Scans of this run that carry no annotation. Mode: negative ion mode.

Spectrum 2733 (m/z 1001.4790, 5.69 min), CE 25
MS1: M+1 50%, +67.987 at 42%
[865.5015,100], [537.2601,6], [327.2326,86], [301.2272,11], [294.0380,5], [283.2429,28], [227.1152,15], [183.8810,6], [110.9435,6]

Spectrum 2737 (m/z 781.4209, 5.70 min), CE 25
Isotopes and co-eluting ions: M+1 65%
[664.0690,17], [319.0298,16], [301.2294,49], [274.2953,16], [208.9466,16], [208.9216,19], [197.2276,18], [176.0323,16], [158.9747,53], [115.9199,100]

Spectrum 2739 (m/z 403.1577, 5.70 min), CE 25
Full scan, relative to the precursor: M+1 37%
[403.1587,100], [301.2185,20], [197.2229,22], [121.8611,22], [116.9274,22], [115.9200,58], [99.9246,55], [79.0380,18]

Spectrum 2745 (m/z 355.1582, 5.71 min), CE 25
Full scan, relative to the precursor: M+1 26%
[355.1582,100], [343.1577,3], [311.1683,3], [234.7298,3], [160.0586,2], [116.9274,21], [115.9283,3], [115.9199,5], [99.9244,6]

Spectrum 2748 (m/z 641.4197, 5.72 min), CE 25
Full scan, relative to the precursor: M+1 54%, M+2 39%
[383.5702,31], [307.8701,27], [301.2282,100], [292.5408,27], [274.5073,28], [77.4683,26], [75.6140,24]

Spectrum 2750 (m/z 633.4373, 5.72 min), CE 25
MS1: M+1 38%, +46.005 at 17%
[633.4392,100], [559.4050,46], [293.6823,24], [255.2336,29], [203.2372,28], [177.0826,26], [144.9119,28]

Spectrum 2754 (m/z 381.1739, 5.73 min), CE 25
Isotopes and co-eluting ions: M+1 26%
[381.1736,100], [369.1725,4], [337.1835,2], [301.2447,3], [301.2048,3], [226.0508,1], [168.0594,2], [116.9274,21], [115.9195,6], [100.9246,2], [99.9246,7]

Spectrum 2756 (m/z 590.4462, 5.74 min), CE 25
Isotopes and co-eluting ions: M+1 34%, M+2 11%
[590.4464,100], [365.3433,7], [301.2176,7], [226.7722,10], [193.8910,3], [167.9382,2]

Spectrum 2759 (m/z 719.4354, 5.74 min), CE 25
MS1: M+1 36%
[366.3923,20], [301.2126,29], [227.1577,56], [112.9848,100], [83.9514,17]

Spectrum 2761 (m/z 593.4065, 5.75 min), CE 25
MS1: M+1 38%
[529.5747,98], [403.9073,91], [280.8611,100], [103.0114,83], [89.8603,85], [85.9717,98]

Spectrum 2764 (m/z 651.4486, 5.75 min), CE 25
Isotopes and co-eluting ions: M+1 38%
[301.2198,84], [287.1741,22], [255.2331,100], [155.8322,22], [110.9383,32], [80.9529,23]

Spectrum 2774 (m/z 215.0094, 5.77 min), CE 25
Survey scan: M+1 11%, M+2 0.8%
[215.1276,1], [215.0589,1], [215.0093,100]

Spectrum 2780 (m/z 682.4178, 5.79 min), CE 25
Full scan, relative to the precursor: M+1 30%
[235.0948,46], [229.2381,100], [168.0535,50], [110.9402,53], [85.1166,43], [85.1101,47]

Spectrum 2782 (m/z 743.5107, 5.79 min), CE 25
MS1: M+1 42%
[697.4490,100], [520.8541,30], [348.8792,35], [302.1995,34], [301.2243,47], [279.2333,93], [255.2363,35], [227.7487,77], [110.1264,32]

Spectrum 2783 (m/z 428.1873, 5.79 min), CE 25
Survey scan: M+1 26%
[383.1899,100], [301.2210,12], [146.8518,8], [144.9230,29], [116.9277,16], [115.9195,74], [100.9325,8], [99.9246,64]

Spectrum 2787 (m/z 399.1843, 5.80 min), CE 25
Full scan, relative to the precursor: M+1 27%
[399.1843,100], [377.8475,2], [367.1942,8], [274.8728,2], [194.9233,2], [148.9182,2], [144.8939,2], [115.9197,13]

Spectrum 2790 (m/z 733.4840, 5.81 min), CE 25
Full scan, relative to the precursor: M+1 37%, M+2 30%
[406.0749,92], [309.0398,92], [301.2355,93], [300.2336,82], [195.9331,80], [159.0504,76], [112.9846,100]

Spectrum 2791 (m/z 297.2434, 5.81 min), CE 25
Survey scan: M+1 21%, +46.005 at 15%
[297.2432,100], [211.9769,3], [183.9917,3], [169.7970,3], [123.0440,3], [110.9423,5], [100.9741,3], [94.0202,3]

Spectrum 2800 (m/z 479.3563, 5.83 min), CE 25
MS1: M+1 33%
[479.3570,100], [301.2322,1], [282.2528,5], [281.2483,1], [222.0350,1], [82.0778,1]

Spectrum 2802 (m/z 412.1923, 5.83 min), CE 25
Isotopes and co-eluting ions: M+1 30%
[412.1931,29], [386.2141,100], [382.1816,8], [368.2053,11], [301.2358,18], [283.2653,7], [226.2661,6], [181.7961,6], [116.9276,44], [115.9195,33], [99.9249,23]

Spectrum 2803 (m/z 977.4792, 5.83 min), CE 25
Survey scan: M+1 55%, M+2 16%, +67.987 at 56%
[841.5037,100], [358.0177,5], [327.2320,60], [303.2327,99], [301.2248,21], [283.2427,20], [168.0572,5], [135.1500,5], [85.9375,5]

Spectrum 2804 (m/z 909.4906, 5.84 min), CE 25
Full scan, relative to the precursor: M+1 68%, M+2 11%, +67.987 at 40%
[841.5023,85], [531.2720,3], [327.2326,59], [303.2328,100], [301.2300,6], [283.2432,21], [259.2431,7], [229.1966,3], [152.9950,3]

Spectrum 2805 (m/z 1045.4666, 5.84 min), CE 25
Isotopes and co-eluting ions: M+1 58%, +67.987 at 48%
[841.5026,100], [748.9689,6], [368.4229,6], [327.2334,42], [303.2333,68], [283.2431,15], [220.2337,5], [158.1464,5], [146.0722,5]

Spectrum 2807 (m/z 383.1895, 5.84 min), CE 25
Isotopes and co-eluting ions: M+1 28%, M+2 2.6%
[383.1895,100], [371.1891,2], [353.1795,1], [339.1994,2], [301.2307,1], [116.9276,16], [115.9198,3], [100.9326,1], [99.9247,4]

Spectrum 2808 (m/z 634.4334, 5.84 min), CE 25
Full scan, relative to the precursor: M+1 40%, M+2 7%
[588.4265,76], [345.2881,17], [301.2203,26], [229.8012,23], [202.0714,23], [181.0789,23], [131.0691,20], [119.0340,100], [112.9840,22], [101.0234,51], [100.0394,51]

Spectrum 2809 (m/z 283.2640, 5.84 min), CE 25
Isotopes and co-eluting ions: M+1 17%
[283.2641,100], [283.1932,5], [283.1603,1], [283.0716,1]

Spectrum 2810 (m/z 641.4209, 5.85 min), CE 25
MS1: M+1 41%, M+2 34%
[317.0926,50], [301.2381,82], [301.2065,70], [277.1214,100], [226.9113,92], [226.8851,96], [117.1527,48], [110.9445,70]

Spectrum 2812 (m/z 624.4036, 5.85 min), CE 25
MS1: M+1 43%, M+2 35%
[348.9653,65], [229.0136,100], [110.9327,76]

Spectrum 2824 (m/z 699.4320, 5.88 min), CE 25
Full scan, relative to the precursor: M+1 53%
[631.3979,29], [301.2103,79], [255.2327,100], [78.9462,23]

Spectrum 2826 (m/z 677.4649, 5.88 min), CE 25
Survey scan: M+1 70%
[566.5829,29], [301.2266,100], [283.2665,32], [255.2324,29], [245.2378,34], [112.9846,39]

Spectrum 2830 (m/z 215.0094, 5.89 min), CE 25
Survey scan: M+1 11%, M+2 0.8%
[215.1275,1], [215.0578,1], [215.0482,1], [215.0093,100], [214.9602,1]

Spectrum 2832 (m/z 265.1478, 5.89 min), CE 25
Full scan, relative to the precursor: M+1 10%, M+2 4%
[265.1477,100], [96.9590,5]

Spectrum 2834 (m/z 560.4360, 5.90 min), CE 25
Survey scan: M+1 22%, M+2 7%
[560.4355,100], [301.2092,1], [140.1180,1], [140.1054,1]

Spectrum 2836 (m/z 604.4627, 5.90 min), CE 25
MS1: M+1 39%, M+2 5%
[604.4615,100], [536.3866,1], [352.2366,3], [351.2404,2], [350.2369,4], [301.2080,1], [151.1108,1]

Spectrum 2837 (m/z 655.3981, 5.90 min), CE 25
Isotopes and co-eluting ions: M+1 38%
[478.1541,39], [301.2286,51], [255.2318,100], [86.9304,37]

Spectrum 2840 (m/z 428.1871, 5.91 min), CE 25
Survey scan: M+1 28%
[392.2007,5], [383.1893,100], [315.2413,4], [301.2108,10], [161.8930,4], [158.2086,4], [144.9227,25], [118.8992,6], [116.9278,16], [115.9197,67], [100.9329,6], [99.9247,66], [86.0384,3]

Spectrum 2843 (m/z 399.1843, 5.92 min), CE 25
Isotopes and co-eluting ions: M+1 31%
[399.1844,100], [367.1949,8], [290.6930,2], [194.9236,5], [168.0485,1], [148.9168,4], [115.9197,11], [110.9399,1], [92.9274,2], [84.0871,2]

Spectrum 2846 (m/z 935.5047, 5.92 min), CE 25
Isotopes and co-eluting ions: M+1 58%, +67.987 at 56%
[867.5142,97], [847.3744,8], [692.6195,8], [331.3383,8], [329.2482,100], [327.2328,69], [301.2196,17], [283.2418,30], [226.7397,20], [112.9847,11], [110.9031,9]

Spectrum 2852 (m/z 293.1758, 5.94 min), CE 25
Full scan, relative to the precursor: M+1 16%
[293.1779,64], [249.1868,4], [236.1050,100], [221.1542,68], [221.1293,2], [220.1465,16], [193.1592,9]

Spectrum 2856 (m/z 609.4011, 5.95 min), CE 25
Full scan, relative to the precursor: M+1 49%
[301.2202,100], [244.0508,23], [178.9845,28], [117.1231,26], [99.8826,25]

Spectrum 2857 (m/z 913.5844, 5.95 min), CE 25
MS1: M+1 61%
[913.5844,100], [695.4203,1], [655.4200,1], [635.3950,1], [605.3862,5], [277.1814,1], [257.1552,6], [231.1743,1]

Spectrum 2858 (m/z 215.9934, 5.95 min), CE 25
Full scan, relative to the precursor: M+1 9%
[215.9930,100], [157.8628,1], [144.0084,2], [125.8724,1]

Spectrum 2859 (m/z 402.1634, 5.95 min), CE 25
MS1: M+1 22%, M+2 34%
[402.1634,100], [366.1868,23], [301.2281,6], [176.1358,2], [168.0486,2], [161.9177,2], [135.9009,3], [118.8985,6], [115.9192,3], [113.1432,2], [99.9243,6]

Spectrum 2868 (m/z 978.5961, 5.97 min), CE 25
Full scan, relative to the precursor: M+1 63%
[894.8714,40], [842.5103,91], [327.2326,37], [303.2352,43], [301.2408,40], [301.2072,72], [226.9022,100], [110.9434,38]

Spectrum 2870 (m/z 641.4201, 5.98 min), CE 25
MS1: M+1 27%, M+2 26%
[373.8845,47], [301.2251,100], [300.6548,45], [99.7370,48], [81.4129,43]

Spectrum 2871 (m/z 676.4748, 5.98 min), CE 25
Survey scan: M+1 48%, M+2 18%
[676.4742,100], [646.6408,3], [392.2019,24], [366.1879,20], [283.2632,3], [263.9721,3], [182.0733,3], [113.1354,3], [99.9247,7]

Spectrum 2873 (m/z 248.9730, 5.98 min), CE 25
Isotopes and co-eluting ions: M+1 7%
[248.9730,100], [112.9845,4]

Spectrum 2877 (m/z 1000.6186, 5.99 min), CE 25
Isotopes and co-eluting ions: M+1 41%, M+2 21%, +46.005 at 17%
[804.7342,33], [382.9287,30], [301.2320,46], [286.2898,28], [203.8520,27], [138.1133,30], [84.0080,100], [80.9159,45]

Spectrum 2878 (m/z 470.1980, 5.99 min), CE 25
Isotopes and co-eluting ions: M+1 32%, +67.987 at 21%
[457.1900,55], [426.2089,100], [414.2080,98], [301.2169,33], [210.0500,27], [155.9220,25], [148.8287,31], [144.9098,33], [123.8373,25], [115.9195,32], [99.9249,28]

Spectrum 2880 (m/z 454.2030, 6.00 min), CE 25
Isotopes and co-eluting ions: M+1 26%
[409.2045,100], [380.9262,16], [301.2223,60], [206.8613,16], [197.2298,18], [144.9230,25], [117.1459,15], [115.9196,53], [99.9246,81]

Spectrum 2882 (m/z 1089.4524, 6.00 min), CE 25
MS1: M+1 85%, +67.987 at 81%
[818.7750,6], [817.5033,100], [706.6409,6], [327.2333,31], [283.2416,10], [279.2332,46], [112.9846,15]

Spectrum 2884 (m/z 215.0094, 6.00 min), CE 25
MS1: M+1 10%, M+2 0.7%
[215.1274,1], [215.0093,100], [214.9597,1]

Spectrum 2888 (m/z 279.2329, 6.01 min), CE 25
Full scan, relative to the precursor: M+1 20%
[279.2329,100], [243.0621,2]

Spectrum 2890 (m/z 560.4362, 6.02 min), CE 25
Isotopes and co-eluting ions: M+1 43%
[560.4355,100], [485.5770,2], [301.2078,6], [167.1200,2], [140.1052,2]

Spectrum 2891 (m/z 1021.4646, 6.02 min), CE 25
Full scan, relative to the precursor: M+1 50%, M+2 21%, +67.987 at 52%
[817.5045,100], [525.2997,3], [327.2328,49], [301.2358,4], [301.2045,4], [283.2433,13], [279.2324,63], [268.7161,3], [146.1497,3], [112.9846,6]

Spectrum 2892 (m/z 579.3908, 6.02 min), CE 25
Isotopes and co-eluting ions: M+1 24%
[579.3907,100], [403.3568,39], [309.3318,7], [301.2050,16], [175.0244,26], [168.0571,7], [129.0186,9], [128.0900,6], [125.8920,6], [117.0180,8], [113.0234,100], [99.0078,13], [95.0129,10], [85.0284,26]

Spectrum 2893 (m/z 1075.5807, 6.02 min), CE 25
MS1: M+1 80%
[989.2668,8], [301.2270,7], [158.9746,62], [115.9197,100], [97.8993,7]

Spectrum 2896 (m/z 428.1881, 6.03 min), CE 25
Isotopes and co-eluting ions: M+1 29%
[383.1879,100], [361.2877,13], [334.0756,10], [301.2170,20], [237.9307,11], [227.1284,12], [227.1064,19], [144.9219,13], [116.9276,17], [115.9197,84], [100.9324,11], [99.9246,75]

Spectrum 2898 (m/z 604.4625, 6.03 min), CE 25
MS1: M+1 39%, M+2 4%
[604.4619,100], [392.2444,1], [350.2359,4], [301.2076,1], [151.1237,1], [151.1120,1]

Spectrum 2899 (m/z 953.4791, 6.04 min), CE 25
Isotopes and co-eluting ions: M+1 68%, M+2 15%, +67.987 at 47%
[917.6129,14], [915.6002,26], [817.5035,100], [697.4294,4], [607.4005,7], [489.2627,2], [334.7093,2], [327.2327,56], [303.2340,2], [301.2331,6], [283.2428,20], [279.2326,88], [277.1801,4], [152.9941,5], [112.9842,3], [85.0951,2]

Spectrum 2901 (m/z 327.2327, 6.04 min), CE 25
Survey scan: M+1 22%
[327.2303,100], [294.6001,14], [283.2429,58], [98.2791,11], [80.7698,10]

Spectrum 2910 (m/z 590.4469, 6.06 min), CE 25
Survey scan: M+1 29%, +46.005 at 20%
[590.4467,100], [301.2166,7], [295.1791,2], [266.2561,2], [187.8511,2], [152.9743,2], [144.8995,2], [112.8700,2], [110.9422,2]

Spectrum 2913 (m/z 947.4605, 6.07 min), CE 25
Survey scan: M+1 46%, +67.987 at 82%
[855.4517,12], [699.8524,8], [593.2217,8], [591.2234,11], [514.0630,8], [339.3850,7], [328.9952,100], [310.9852,20], [301.2352,20], [254.9589,15], [237.9861,8], [236.9473,12], [202.0165,8]

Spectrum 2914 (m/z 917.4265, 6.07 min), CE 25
[899.5359,58], [871.4206,63], [699.4326,81], [622.3188,29], [609.4072,67], [608.3987,55], [599.3151,48], [317.2119,60], [301.2242,100], [283.2644,65], [278.1858,70], [277.1804,49], [241.0121,64], [210.2097,25], [209.8499,28], [152.9950,35], [144.9021,32], [79.0644,25]

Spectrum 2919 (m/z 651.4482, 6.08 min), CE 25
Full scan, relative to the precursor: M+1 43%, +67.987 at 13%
[301.2201,23], [255.2331,100], [239.8530,28], [227.9374,58], [144.8973,22], [121.1360,22], [110.9383,23], [102.9901,20]

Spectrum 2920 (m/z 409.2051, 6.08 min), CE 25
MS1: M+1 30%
[409.2045,100], [301.2324,6], [116.9275,22], [115.9195,4], [99.9245,7], [96.9945,2], [78.0744,2]

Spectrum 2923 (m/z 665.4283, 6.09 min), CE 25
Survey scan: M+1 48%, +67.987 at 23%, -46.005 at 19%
[460.9175,15], [301.2404,18], [301.2079,27], [296.1225,15], [255.2327,100], [226.7529,49], [222.2224,14], [205.1989,15], [90.1084,15]

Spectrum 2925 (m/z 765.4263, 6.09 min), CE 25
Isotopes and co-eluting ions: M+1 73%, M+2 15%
[551.5634,12], [436.1777,11], [301.2081,20], [270.2931,10], [158.9748,79], [133.1267,12], [131.1568,11], [115.9197,100], [85.0612,15]

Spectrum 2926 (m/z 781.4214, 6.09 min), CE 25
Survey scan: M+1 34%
[689.8840,24], [653.5236,23], [551.6476,27], [500.2463,26], [286.9497,24], [158.9753,82], [115.9198,100]

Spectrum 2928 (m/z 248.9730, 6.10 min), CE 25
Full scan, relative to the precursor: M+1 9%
[248.9729,100], [154.9727,1], [112.9846,3]

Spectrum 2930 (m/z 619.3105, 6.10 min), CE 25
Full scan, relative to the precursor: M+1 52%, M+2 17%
[533.6567,23], [461.6826,24], [432.4308,22], [301.2103,33], [297.7562,24], [226.8999,63], [158.9747,84], [144.9174,22], [115.9197,100], [107.0707,20]

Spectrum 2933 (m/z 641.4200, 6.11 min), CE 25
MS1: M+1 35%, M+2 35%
[488.2932,87], [360.0909,77], [229.7983,100], [155.8049,74]

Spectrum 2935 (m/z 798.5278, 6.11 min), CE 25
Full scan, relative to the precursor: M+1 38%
[798.5303,100], [550.0870,12], [536.2164,12], [337.2396,49], [301.2097,19], [281.2491,38], [248.0314,11], [227.9102,27], [198.1366,11], [176.8296,13], [131.0803,11], [115.9198,13]

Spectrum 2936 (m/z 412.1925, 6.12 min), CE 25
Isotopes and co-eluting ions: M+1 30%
[412.1980,19], [386.2130,100], [383.1903,11], [301.2227,23], [116.9272,48], [115.9197,28], [99.9242,13]

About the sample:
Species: Mus musculus
MS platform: Thermo Q Exactive Plus Orbitrap
Sample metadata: method: negative mode, reversed phase C18; treatment: 24 h fasting then N-acetylcysteine; genotype: wild type; material: liver; time: 3 h NAC; chromatography: Reversed phase; ACQUITY UPLC CSH C18 (100 x 2.1mm,1.7um)
Dataset: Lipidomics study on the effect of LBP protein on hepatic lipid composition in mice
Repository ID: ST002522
